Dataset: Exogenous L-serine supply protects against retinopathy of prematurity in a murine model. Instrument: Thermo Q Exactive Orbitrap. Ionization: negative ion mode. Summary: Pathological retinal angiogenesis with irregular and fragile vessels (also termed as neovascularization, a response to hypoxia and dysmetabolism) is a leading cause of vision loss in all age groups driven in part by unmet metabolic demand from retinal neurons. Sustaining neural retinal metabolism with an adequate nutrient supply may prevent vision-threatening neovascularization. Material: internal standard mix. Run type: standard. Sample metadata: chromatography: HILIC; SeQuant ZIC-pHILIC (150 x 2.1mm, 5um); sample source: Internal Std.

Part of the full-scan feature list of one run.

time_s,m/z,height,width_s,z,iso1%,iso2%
889,462.0657,2.5e4,11,-,-,-
889,484.0477,7.3e3,10,-,-,-
889,269.5171,6.5e3,10,-,-,-
891,239.8701,1.8e4,12,-,-,-
891,172.9162,1.4e4,8,-,-,-
891,162.8920,6.6e3,11,-,-,-
891,118.9926,5.6e3,11,-,-,-
892,237.8699,3.1e4,10,-,-,-
892,234.8708,2.6e4,10,-,-,-
892,238.8687,2.5e4,15,-,-,-
892,114.9317,2.3e4,15,-,-,-
892,242.8715,1.7e4,10,-,-,-
892,535.0831,1.7e4,14,2,34,-
892,236.8691,1.6e4,14,-,-,-
892,314.8977,6.0e3,40,-,-,-
893,94.9959,2.6e4,11,-,-,-
893,175.0612,1.8e4,10,-,-,-
898,196.9031,8.2e3,23,-,-,-
899,120.0188,2.1e4,8,-,-,-
899,82.9529,2.1e4,210,-,-,-
899,79.9561,7.1e3,21,-,-,-
900,118.9918,8.1e3,23,-,-,-
902,94.9627,2.7e4,18,-,-,-
902,172.9152,1.7e4,15,-,-,-
902,161.0454,7.0e3,18,-,-,-
903,94.9963,2.1e4,7,-,-,-
903,172.9986,1.0e4,10,-,-,-
903,273.8819,8.4e3,48,-,-,-
903,154.9816,6.6e3,12,-,-,-
903,119.0396,6.1e3,8,-,-,-
903,76.9812,5.5e3,11,-,-,-
904,196.9013,8.8e3,70,-,-,-
906,99.9244,1.9e4,39,-,-,-
906,236.9516,9.3e3,56,-,-,-
907,272.8821,3.4e4,79,-,-,-
907,118.9255,1.4e4,54,-,-,-
909,209.0078,2.8e4,11,-,-,-
909,192.9099,2.0e4,85,-,-,-
910,165.0179,3.1e4,525,-,-,-
910,176.8937,7.6e3,28,-,-,-
910,350.8592,7.2e3,61,-,-,-
911,76.9809,7.8e3,19,-,-,-
913,237.9064,3.5e4,19,-,-,-
913,259.8885,1.0e4,19,-,-,-
913,78.3850,5.6e3,15,-,-,-
915,196.9747,7.9e3,11,-,-,-
917,78.3834,6.0e3,30,-,-,-
918,121.0029,6.1e3,14,-,-,-
920,187.1074,1.1e4,192,-,-,-
921,203.8330,3.3e4,23,-,-,-
921,286.9107,7.8e3,149,-,-,-
921,134.8633,6.1e3,17,-,-,-
922,94.9627,2.8e4,12,-,-,-
922,132.8664,1.1e4,18,-,-,-
922,521.9822,1.0e4,21,-,-,-
922,172.9276,9.4e3,117,-,-,-
922,118.9923,8.9e3,12,-,-,-
922,78.3838,6.6e3,47,-,-,-
922,173.9606,6.0e3,36,-,-,-
922,222.9255,5.8e3,59,-,-,-
924,149.0455,1.8e4,6,-,-,-
924,126.0294,1.1e4,115,-,-,-
924,161.0454,1.0e4,12,-,-,-
924,160.0613,7.1e3,14,-,-,-
924,204.0876,6.3e3,44,-,-,-
927,88.4884,5.5e3,36,-,-,-
929,120.0189,2.6e4,69,-,-,-
933,175.0612,1.0e4,10,-,-,-
933,283.0299,6.8e3,83,-,-,-
933,113.0342,5.8e3,50,-,-,-
935,356.0475,1.2e4,17,2,41,-
935,183.0100,5.6e3,65,-,-,-
936,177.9016,8.7e3,48,-,-,-
936,563.1095,5.6e3,33,-,-,-
938,128.0339,1.5e4,11,-,-,-
938,312.8899,1.1e4,14,-,-,-
938,255.8792,7.6e3,37,-,-,-
939,364.0250,3.2e4,10,-,-,-
939,358.0170,2.2e4,8,-,-,-
939,216.0500,2.1e4,8,-,-,-
939,159.5260,1.8e4,6,-,-,-
939,284.0399,1.6e4,8,-,-,-
939,147.0284,1.3e4,28,-,-,-
939,196.0600,1.1e4,8,-,-,-
939,462.0021,1.1e4,8,-,-,-
939,379.9988,1.0e4,10,-,-,-
939,358.0080,9.4e3,8,-,-,-
939,401.9807,6.9e3,7,-,-,-
939,379.9898,6.7e3,8,-,-,-
939,440.0197,5.7e3,7,-,-,-
940,386.0069,1.5e4,8,-,-,-
940,175.0612,1.1e4,6,-,-,-
940,304.0547,7.6e3,6,-,-,-
940,78.3828,6.8e3,22,-,-,-
940,274.8896,6.0e3,10,-,-,-
940,193.0225,5.8e3,17,-,-,-
940,396.8637,5.6e3,18,-,-,-
940,337.8968,5.6e3,28,-,-,-
940,135.9696,5.6e3,29,-,-,-
942,338.9875,6.3e3,10,-,-,-
942,350.8592,5.5e3,39,-,-,-
943,135.0284,2.3e4,210,-,-,-
943,218.9749,9.6e3,108,-,-,-
943,577.1252,6.0e3,47,-,-,-
945,102.0547,6.2e3,54,-,-,-
946,272.8821,3.0e4,88,-,-,-
947,190.9292,8.5e3,95,-,-,-
950,191.0924,5.6e3,30,-,-,-
951,313.9297,1.8e4,145,-,-,-
951,175.0611,1.1e4,8,-,-,-
951,149.0455,1.0e4,25,-,-,-
951,238.8874,8.6e3,15,-,-,-
951,192.9018,7.9e3,48,-,-,-
951,187.0612,7.7e3,8,-,-,-
951,277.1433,6.9e3,155,-,-,-
951,173.0818,6.8e3,33,-,-,-
953,370.8675,1.9e4,116,-,-,-
953,274.8795,7.6e3,88,-,-,-
953,276.9304,7.3e3,99,-,-,-
953,166.9559,6.9e3,146,-,-,-
953,175.0417,5.9e3,97,-,-,-
953,257.9595,5.8e3,47,-,-,-
954,204.9119,2.0e4,135,-,-,-
954,244.9598,2.0e4,146,-,-,-
954,337.9048,6.7e3,58,-,-,-
954,116.9999,6.4e3,99,-,-,-
956,172.9988,1.1e4,7,-,-,-
956,147.0284,9.4e3,15,-,-,-
956,228.9569,7.7e3,76,-,-,-
956,158.9426,6.7e3,40,-,-,-
956,167.9856,5.6e3,44,-,-,-
957,316.8767,7.4e3,58,-,-,-
958,235.9522,1.8e4,166,-,-,-
958,321.0998,6.3e3,57,-,-,-
960,234.9311,2.2e4,132,-,-,-
960,172.9972,1.6e4,11,-,-,-
960,119.0388,8.6e3,11,-,-,-
960,205.0708,6.1e3,8,-,-,-
961,94.9958,3.0e4,11,-,-,-
961,94.9630,1.5e4,8,-,-,-
961,216.9205,1.1e4,128,-,-,-
961,154.9805,9.2e3,11,-,-,-
962,175.0611,1.2e4,7,-,-,-
962,172.0614,8.7e3,32,-,-,-
962,225.0882,6.8e3,18,-,-,-
964,258.9021,5.7e3,46,-,-,-
965,188.9642,2.1e4,142,-,-,-
965,210.9124,1.8e4,139,-,-,-
965,236.9516,8.3e3,87,-,-,-
967,196.9350,8.3e3,36,-,-,-
968,168.0037,6.7e3,10,-,-,-
969,178.9823,2.8e4,155,-,-,-
969,176.9278,1.6e4,138,-,-,-
969,244.9045,1.2e4,51,-,-,-
969,312.8976,1.1e4,86,-,-,-
969,221.9229,5.8e3,79,-,-,-
971,222.9136,2.0e4,132,-,-,-
971,168.9473,1.6e4,130,-,-,-
971,178.9326,7.3e3,45,-,-,-
971,277.9993,5.7e3,59,-,-,-
972,86.0316,5.5e3,33,-,-,-
973,174.9606,2.7e4,149,-,-,-
973,197.9924,2.0e4,159,-,-,-
973,138.9400,5.6e3,48,-,-,-
975,198.9897,1.7e4,117,-,-,-
975,122.9661,1.5e4,57,-,-,-
975,334.9372,1.3e4,91,-,-,-
975,175.0611,8.6e3,11,-,-,-
975,356.0475,6.1e3,15,-,-,-
975,371.8670,5.7e3,59,-,-,-
975,187.0610,5.6e3,8,-,-,-
976,167.9819,2.1e4,168,-,-,-
976,154.9817,7.2e3,23,-,-,-
976,192.9836,5.9e3,11,-,-,-
978,256.9599,3.2e4,124,-,-,-
978,120.0189,2.4e4,14,-,-,-
978,293.8899,2.1e4,132,-,-,-
978,176.9278,2.0e4,22,-,-,-
978,188.9379,1.9e4,55,-,-,-
978,172.9987,1.5e4,25,-,-,-
978,268.9068,1.0e4,57,-,-,-
978,149.0453,8.9e3,8,-,-,-
978,358.8791,5.9e3,28,-,-,-
979,254.9054,1.0e4,86,-,-,-
979,164.0339,6.4e3,40,-,-,-
979,144.9740,6.2e3,84,-,-,-
980,175.9528,7.4e3,55,-,-,-
982,162.9586,2.9e4,145,-,-,-
982,136.9351,1.5e4,84,-,-,-
983,234.9201,3.3e4,131,-,-,-
983,221.0294,2.6e4,139,-,-,-
983,156.9535,2.3e4,132,-,-,-
983,311.9004,1.4e4,116,-,-,-
983,262.9062,1.1e4,108,-,-,-
983,250.9051,8.6e3,86,-,-,-
983,282.2508,6.8e3,55,-,-,-
985,94.9624,3.1e4,64,-,-,-
985,304.9267,1.8e4,101,-,-,-
985,228.9306,1.6e4,145,-,-,-
985,228.9141,1.5e4,130,-,-,-
